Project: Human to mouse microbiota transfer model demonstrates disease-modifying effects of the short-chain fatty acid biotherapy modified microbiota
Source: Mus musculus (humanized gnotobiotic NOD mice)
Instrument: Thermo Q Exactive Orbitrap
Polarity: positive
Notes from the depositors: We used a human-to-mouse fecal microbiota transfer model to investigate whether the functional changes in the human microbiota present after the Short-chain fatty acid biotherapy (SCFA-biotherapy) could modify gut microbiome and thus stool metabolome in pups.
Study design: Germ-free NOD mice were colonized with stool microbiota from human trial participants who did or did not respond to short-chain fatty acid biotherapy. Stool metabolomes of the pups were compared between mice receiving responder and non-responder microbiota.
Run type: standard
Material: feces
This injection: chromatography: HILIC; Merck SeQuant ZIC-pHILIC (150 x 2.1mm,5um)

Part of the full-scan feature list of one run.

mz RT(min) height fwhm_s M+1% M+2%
244.191 4.28 6.5e6 17 - -
467.348 4.28 4.2e6 23 - -
414.300 4.28 3.9e6 24 - -
93.327 4.28 1.1e6 33 - -
183.102 4.30 3.6e6 33 - -
921.619 4.30 2.7e6 17 58 -
372.234 4.31 8.1e6 5 - -
372.375 4.31 7.9e6 26 - -
239.092 4.31 6.1e6 17 12 -
432.312 4.31 5.8e6 24 30 -
221.081 4.31 2.4e6 14 - -
204.124 4.31 1.1e6 10 - -
149.118 4.33 3.2e6 14 - -
218.139 4.33 1.8e6 22 - -
410.326 4.36 2.0e6 20 - -
372.113 4.36 1.8e6 5 - -
358.296 4.37 3.3e6 31 20 -
333.145 4.40 1.3e6 14 - -
213.099 4.43 1.1e6 38 - -
102.091 4.43 1.0e6 41 - -
533.326 4.45 2.4e7 20 31 9
372.350 4.46 5.5e6 6 - -
344.280 4.46 1.1e6 23 - -
388.254 4.46 1.1e6 8 - -
193.144 4.48 3.3e6 27 14 -
538.283 4.48 2.7e6 19 43 -
516.300 4.48 1.8e6 24 36 -
749.603 4.49 1.2e6 14 - -
210.170 4.49 1.1e6 17 - -
343.296 4.51 1.1e6 23 - -
498.289 4.51 1.1e6 20 - -
250.107 4.52 1.6e6 18 - -
344.228 4.54 3.9e6 17 - -
207.113 4.54 1.7e6 29 - -
560.264 4.54 1.3e6 22 - -
284.100 4.59 2.4e6 52 - -
230.175 4.59 1.2e6 18 - -
212.165 4.59 1.1e6 18 - -
93.078 4.60 1.9e6 3 - -
172.134 4.66 3.2e6 39 - -
372.350 4.66 2.8e6 7 - -
155.107 4.68 1.4e6 32 - -
300.202 4.75 1.3e7 23 - -
109.101 4.75 1.0e6 41 - -
283.176 4.80 3.7e6 22 - -
189.041 4.82 1.7e6 18 - -
223.046 4.82 1.4e6 4 - -
300.290 4.88 8.0e7 52 20 -
301.206 4.88 1.6e6 22 - -
322.272 4.89 6.4e6 23 23 -
311.074 4.89 1.2e6 10 - -
289.092 4.91 1.2e6 11 21 -
282.279 4.92 2.3e7 47 21 2
306.119 4.92 1.7e7 12 14 3
414.146 4.92 1.4e6 43 - -
483.343 4.94 3.1e6 12 30 -
466.317 4.94 2.9e6 11 28 -
302.296 4.94 2.1e6 45 - -
166.050 4.94 1.7e6 9 - -
159.066 4.94 1.3e6 7 - -
128.954 4.96 3.6e6 31 - -
184.061 4.97 3.3e7 9 9 -
191.092 4.97 1.7e7 6 11 -
218.082 4.97 8.3e6 8 14 -
236.092 4.97 5.4e6 7 12 -
208.118 4.97 3.6e6 6 - -
177.073 4.97 2.7e6 5 - -
149.024 4.97 1.8e6 10 - -
213.074 4.99 3.5e6 8 - -
189.103 4.99 2.3e6 15 - -
198.150 4.99 1.3e6 7 - -
190.086 4.99 1.3e6 17 - -
159.092 4.99 1.1e6 20 - -
199.085 5.00 1.6e6 7 - -
143.107 5.00 1.4e6 12 - -
216.160 5.00 1.1e6 6 - -
98.060 5.02 5.3e6 9 - -
177.103 5.03 1.3e9 8 11 -
239.149 5.03 5.1e7 6 12 2
370.176 5.03 4.3e7 5 23 -
256.176 5.03 3.7e7 6 11 -
302.196 5.03 5.5e6 6 19 -
208.098 5.03 3.4e6 9 21 -
372.189 5.03 3.1e6 4 - -
167.107 5.03 2.9e6 14 - -
353.197 5.03 2.4e6 5 29 -
141.091 5.03 2.0e6 5 - -
270.044 5.03 1.9e6 5 - -
144.102 5.03 1.4e6 6 - -
185.118 5.03 1.4e6 9 - -
301.080 5.03 1.2e6 5 - -
372.249 5.03 1.1e6 5 - -
174.113 5.05 1.3e8 6 9 2
119.049 5.05 1.3e8 9 8 -
194.082 5.05 1.1e8 9 11 1
350.208 5.05 3.0e7 5 22 -
193.098 5.05 2.2e7 9 12 -
132.102 5.05 1.9e7 6 6 -
196.095 5.05 1.7e7 5 7 -
187.145 5.05 1.6e7 5 11 -
156.102 5.05 1.5e7 6 10 -
128.107 5.05 1.5e7 6 8 -
288.217 5.05 1.2e7 5 18 -
279.098 5.05 5.5e6 5 15 -
367.186 5.05 5.0e6 5 - -
86.096 5.05 4.8e6 5 - -
216.064 5.05 4.0e6 5 - -
169.086 5.05 3.9e6 6 - -
599.402 5.05 3.5e6 5 56 -
347.218 5.05 3.3e6 4 - -
400.342 5.05 3.1e6 25 - -
387.155 5.05 2.0e6 5 - -
140.107 5.05 1.4e6 11 - -
217.107 5.05 1.3e6 8 - -
212.069 5.05 1.2e6 6 - -
91.054 5.06 2.4e6 8 - -
163.149 5.06 2.2e6 9 - -
146.060 5.06 1.7e6 8 - -
118.065 5.06 1.4e6 15 - -
218.077 5.06 1.3e6 7 - -
195.123 5.08 3.9e7 17 8 2
132.081 5.08 8.7e6 21 15 -
177.128 5.08 4.8e6 11 - -
212.150 5.08 4.4e6 17 - -
177.082 5.08 4.2e6 10 - -
163.109 5.08 2.6e6 20 - -
238.045 5.08 1.3e6 13 - -
141.055 5.08 1.2e6 12 - -
431.161 5.09 6.4e6 16 31 -
120.081 5.09 1.9e6 21 - -
188.071 5.09 1.6e6 18 - -
141.085 5.09 1.1e6 6 - -
163.123 5.11 4.0e8 20 11 1
227.176 5.11 2.1e7 19 13 -
147.092 5.11 1.4e7 20 - -
386.327 5.11 3.3e6 30 - -
164.121 5.11 2.4e6 20 19 -
392.223 5.11 2.2e6 56 - -
117.057 5.11 2.0e6 23 - -
106.065 5.11 1.3e6 16 - -
142.063 5.12 1.8e6 17 - -
141.066 5.14 1.9e8 17 7 -
373.234 5.14 5.6e6 38 22 -
163.138 5.14 2.8e6 15 - -
144.066 5.15 2.5e6 18 - -
163.098 5.15 1.2e6 6 - -
141.078 5.17 1.7e6 13 - -
141.047 5.18 1.4e6 16 - -
141.081 5.18 1.0e6 7 - -
163.112 5.20 2.2e6 12 - -
130.065 5.22 5.7e6 24 - -
100.076 5.22 2.2e6 67 - -
91.054 5.22 1.1e6 6 - -
148.095 5.23 1.5e6 20 - -
417.181 5.25 1.2e6 20 - -
163.149 5.26 2.0e6 6 - -
260.238 5.26 1.4e6 5 - -
204.102 5.31 1.1e8 27 14 1
554.348 5.32 5.3e6 33 - -
186.092 5.37 1.9e7 27 13 -
242.058 5.37 1.1e6 28 - -
131.070 5.38 2.0e6 24 - -
288.058 5.38 1.0e6 31 - -
114.091 5.40 3.0e6 28 - -
555.351 5.40 2.3e6 27 - -
260.140 5.43 2.2e6 8 - -
255.038 5.46 5.0e6 33 - -
255.088 5.46 4.0e6 34 - -
258.074 5.46 1.5e6 28 - -
260.186 5.48 5.4e8 39 - -
277.047 5.48 8.2e6 31 20 -
246.076 5.48 1.8e6 41 - -
251.103 5.48 1.0e6 21 - -
255.044 5.51 5.2e6 27 - -
255.101 5.51 2.5e6 22 - -
255.093 5.52 6.2e6 26 - -
260.215 5.52 4.4e6 28 - -
255.021 5.52 4.0e6 5 - -
260.140 5.52 2.8e6 3 - -
261.189 5.54 7.8e7 39 11 1
293.021 5.54 3.6e6 29 24 -
255.065 5.55 7.1e8 33 16 2
531.106 5.55 1.6e6 21 37 -
85.029 5.57 3.1e6 37 - -
392.150 5.61 5.2e6 31 29 -
255.110 5.64 4.6e6 6 14 -
260.232 5.64 3.4e6 6 - -
177.041 5.64 2.9e6 31 - -
255.029 5.64 2.8e6 22 - -
260.148 5.64 2.4e6 28 - -
224.050 5.64 1.9e6 26 - -
201.113 5.64 1.3e6 41 - -
205.036 5.66 3.6e6 28 - -
225.042 5.66 2.0e6 28 - -
223.046 5.69 1.9e7 30 - -
168.123 5.78 3.4e6 38 - -
260.223 5.78 1.8e6 18 - -
240.072 5.80 1.1e6 28 - -
93.037 5.81 1.0e6 25 - -
180.066 5.83 8.5e6 24 - -
